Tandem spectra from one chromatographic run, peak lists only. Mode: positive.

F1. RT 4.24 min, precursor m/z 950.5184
#mz, I(rel) %
729.401, 100
441.312, 96
438.240, 83
535.294, 80
211.147, 67
632.348, 59
458.246, 58
430.250, 49
231.174, 47
310.217, 46
614.337, 46
183.152, 45
318.149, 43
557.314, 43

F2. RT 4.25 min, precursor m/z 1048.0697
#mz, I(rel) %
279.138, 100
941.028, 20
1016.051, 19
940.522, 17
1006.556, 17
1015.546, 16
280.141, 16
1016.550, 12
941.528, 11
323.175, 10
662.372, 10
1007.559, 10
474.255, 9
702.368, 9

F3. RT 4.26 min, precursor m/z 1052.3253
#mz, I(rel) %
279.138, 100
1006.559, 22
1016.049, 20
280.140, 18
323.176, 15
941.026, 15
1007.563, 15
195.115, 15
1015.545, 15
1016.550, 14
940.525, 13
474.251, 13
941.530, 12
662.875, 10

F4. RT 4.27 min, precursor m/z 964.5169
#mz, I(rel) %
376.191, 100
473.244, 98
667.350, 59
861.457, 59
570.296, 46
474.248, 43
279.137, 36
323.176, 32
668.356, 27
195.115, 27
377.194, 26
862.461, 26
430.251, 21
302.154, 19

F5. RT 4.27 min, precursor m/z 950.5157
#mz, I(rel) %
729.399, 100
535.293, 86
438.240, 66
458.245, 66
632.346, 64
195.116, 51
226.121, 48
430.250, 46
614.336, 42
557.317, 40
472.225, 39
940.524, 38
116.072, 37
730.403, 36

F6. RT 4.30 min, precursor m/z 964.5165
#mz, I(rel) %
376.190, 100
473.244, 97
667.350, 56
570.297, 53
861.457, 53
279.137, 42
474.249, 40
323.174, 33
571.299, 25
862.460, 23
668.357, 22
195.114, 22
377.193, 19
458.243, 19

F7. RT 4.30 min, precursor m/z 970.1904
#mz, I(rel) %
376.191, 100
473.243, 89
667.350, 61
861.459, 59
570.298, 54
547.292, 45
474.247, 42
279.136, 32
323.176, 31
668.353, 29
862.462, 22
967.007, 20
377.191, 20
504.282, 17

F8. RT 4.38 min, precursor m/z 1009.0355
#mz, I(rel) %
279.135, 100
850.445, 27
940.515, 27
941.018, 22
302.152, 19
280.138, 19
843.462, 16
195.114, 15
983.026, 15
982.526, 14
126.055, 13
941.520, 13
851.451, 12
575.298, 11

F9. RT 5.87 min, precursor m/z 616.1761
#mz, I(rel) %
616.177, 100
557.164, 40
558.168, 18
614.179, 9
540.008, 5
559.178, 3
555.170, 2
499.156, 2
558.023, 2
556.180, 2
475.995, 2

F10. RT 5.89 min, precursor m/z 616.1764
#mz, I(rel) %
616.178, 100
557.165, 35
558.170, 12
540.008, 6
614.182, 6
555.177, 5
559.170, 5
558.016, 4
477.988, 2
393.974, 2
457.980, 2
413.983, 2
262.935, 1
437.203, 1

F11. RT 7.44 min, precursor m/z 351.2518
#mz, I(rel) %
184.074, 100
264.271, 54
124.999, 29
185.075, 11
349.363, 10
265.271, 10
86.098, 9
349.183, 7
80.947, 5

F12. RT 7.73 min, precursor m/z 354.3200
#mz, I(rel) %
184.073, 100
264.269, 65
265.270, 14
125.001, 12
292.298, 10
236.237, 7
82.065, 7
185.078, 7
293.305, 6
80.945, 5
148.089, 5
230.138, 5

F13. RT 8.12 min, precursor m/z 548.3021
#mz, I(rel) %
546.490, 100
119.086, 29
528.480, 18
133.065, 9
529.482, 8
137.131, 6
263.125, 6
95.091, 6
545.404, 6
216.925, 5
191.184, 5
121.102, 4
124.113, 4
155.007, 4

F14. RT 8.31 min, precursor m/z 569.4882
#mz, I(rel) %
115.086, 100
551.526, 31
295.238, 28
296.225, 19
313.247, 18
552.532, 17
301.212, 16
70.064, 16
97.099, 13
117.034, 11
277.230, 11
184.075, 11
324.259, 11
77.005, 9

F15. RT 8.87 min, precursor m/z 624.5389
#mz, I(rel) %
622.029, 100
623.033, 17
115.087, 15
540.007, 12
349.285, 8
367.297, 6
350.273, 4
477.989, 4

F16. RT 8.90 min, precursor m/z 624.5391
#mz, I(rel) %
622.029, 100
355.071, 16
623.031, 14
540.007, 10
115.087, 10
223.064, 8
299.063, 6
285.010, 5
367.295, 4

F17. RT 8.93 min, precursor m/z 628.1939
#mz, I(rel) %
355.070, 100
223.064, 51
299.063, 44
356.070, 41
285.010, 36
266.999, 26
359.029, 23
225.045, 23
357.068, 23
371.099, 17
264.273, 15
281.051, 15
224.065, 13
300.060, 13

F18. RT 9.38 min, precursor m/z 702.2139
#mz, I(rel) %
184.074, 100
355.071, 65
223.064, 30
299.063, 29
356.072, 24
359.029, 23
285.010, 20
357.069, 16
341.020, 16
281.052, 15
371.102, 14
429.089, 13
225.044, 11
267.000, 9

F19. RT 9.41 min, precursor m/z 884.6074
#mz, I(rel) %
884.607, 100
184.076, 1
264.270, 1

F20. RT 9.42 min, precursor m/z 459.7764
#mz, I(rel) %
264.269, 100
265.274, 20
339.208, 20
176.968, 15
282.281, 13
200.023, 9
218.981, 8
279.003, 8
97.029, 8
214.037, 7
252.273, 6
188.969, 6
410.221, 6
223.091, 5

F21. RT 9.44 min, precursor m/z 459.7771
#mz, I(rel) %
264.269, 100
339.206, 14
265.274, 14
340.211, 9
236.993, 7
97.029, 7
279.002, 6
160.974, 5
260.991, 5
457.355, 5
457.278, 5
282.276, 4
410.221, 4
109.103, 4

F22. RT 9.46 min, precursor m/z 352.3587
#mz, I(rel) %
284.296, 100
184.073, 81
285.303, 20
350.185, 14
135.121, 13
97.100, 10

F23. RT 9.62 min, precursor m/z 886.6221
#mz, I(rel) %
886.622, 100
884.607, 12
283.019, 5
184.075, 4
828.550, 3
603.533, 2
883.526, 2
387.274, 2
769.506, 2
646.487, 1
645.489, 1
629.553, 1
627.531, 1
264.260, 1

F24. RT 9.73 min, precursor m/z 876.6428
#mz, I(rel) %
264.269, 100
534.526, 70
184.074, 43
265.272, 33
535.530, 32
282.278, 16
689.645, 15
858.626, 14
305.982, 12
516.512, 11
859.629, 9
278.285, 7
517.507, 7
690.649, 6

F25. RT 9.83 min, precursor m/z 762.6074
#mz, I(rel) %
184.074, 100
582.547, 92
282.280, 66
583.549, 48
600.555, 47
300.290, 36
564.535, 23
601.559, 22
264.271, 22
283.285, 13
185.076, 11
265.256, 10
565.537, 10
584.548, 9

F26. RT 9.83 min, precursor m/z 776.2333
#mz, I(rel) %
355.071, 100
299.062, 38
359.030, 33
223.064, 33
371.101, 31
356.072, 30
281.053, 21
357.070, 20
429.089, 19
285.011, 19
341.019, 18
300.063, 13
184.074, 12
266.999, 10

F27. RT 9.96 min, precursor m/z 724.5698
#mz, I(rel) %
724.569, 100
361.275, 1

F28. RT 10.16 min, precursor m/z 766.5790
#mz, I(rel) %
766.580, 100
184.074, 12
164.008, 7
120.965, 7
763.534, 4
625.519, 3
723.494, 2
603.533, 2
707.507, 2
310.311, 2
764.537, 2
337.279, 2
484.330, 1
117.090, 1

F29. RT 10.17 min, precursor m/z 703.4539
#mz, I(rel) %
184.074, 100
703.453, 62
700.419, 24
701.579, 9
563.500, 9
223.064, 9
355.071, 9
701.421, 8
560.510, 8
700.487, 8
264.275, 7
522.519, 7
564.505, 7
561.504, 6

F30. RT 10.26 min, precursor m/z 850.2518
#mz, I(rel) %
355.070, 100
356.072, 36
359.029, 31
299.063, 31
371.102, 29
223.064, 21
429.090, 21
357.068, 19
285.010, 17
341.019, 15
281.052, 14
372.101, 12
267.000, 10
297.085, 10

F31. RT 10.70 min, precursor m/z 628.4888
#mz, I(rel) %
560.501, 100
561.505, 35
355.071, 9
223.066, 6
562.509, 5

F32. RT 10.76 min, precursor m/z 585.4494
#mz, I(rel) %
585.450, 100
80.946, 7
582.503, 6
529.386, 5
147.001, 4
235.135, 4

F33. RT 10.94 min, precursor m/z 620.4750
#mz, I(rel) %
562.517, 100
563.521, 42
540.006, 34
477.991, 14
80.947, 10
564.522, 10
475.994, 9
455.992, 8
558.015, 8
393.967, 7
415.974, 5
349.968, 5

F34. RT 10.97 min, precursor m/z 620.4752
#mz, I(rel) %
562.517, 100
540.007, 69
563.524, 42
477.990, 27
558.014, 24
80.947, 14
475.994, 13
455.987, 12
413.979, 11
618.507, 9
564.516, 8
393.976, 8
82.946, 7
353.958, 6

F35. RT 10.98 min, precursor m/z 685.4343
#mz, I(rel) %
685.434, 100
496.266, 1

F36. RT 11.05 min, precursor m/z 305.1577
#mz, I(rel) %
305.157, 100
167.994, 13
212.238, 7
80.949, 6
91.055, 5
303.315, 5

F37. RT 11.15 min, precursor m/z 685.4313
#mz, I(rel) %
685.435, 100
615.494, 36
616.496, 12
617.501, 5
158.963, 3
521.454, 3
108.856, 3
123.038, 3
563.464, 3
137.059, 2

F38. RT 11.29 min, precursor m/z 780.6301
#mz, I(rel) %
780.631, 100
641.506, 3
615.486, 2
356.066, 2
285.013, 2
357.067, 1
642.518, 1
355.073, 1

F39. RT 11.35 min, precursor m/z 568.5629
#mz, I(rel) %
264.269, 100
265.273, 24
282.280, 18
252.269, 12
236.237, 8
548.537, 5
283.282, 4

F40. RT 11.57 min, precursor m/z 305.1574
#mz, I(rel) %
305.156, 100
212.238, 11
167.995, 10
249.112, 6
91.040, 6

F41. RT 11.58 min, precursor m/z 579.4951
#mz, I(rel) %
579.496, 100
577.387, 7
255.229, 6
312.325, 6
576.425, 5

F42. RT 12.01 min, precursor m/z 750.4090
#mz, I(rel) %
709.380, 100
711.379, 50
710.383, 47
712.381, 17

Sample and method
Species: Homo sapiens
Mass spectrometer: maXis
This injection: extract: methanol; material: saliva; time: time point 6
Study: SEED - Saliva Metabolomics
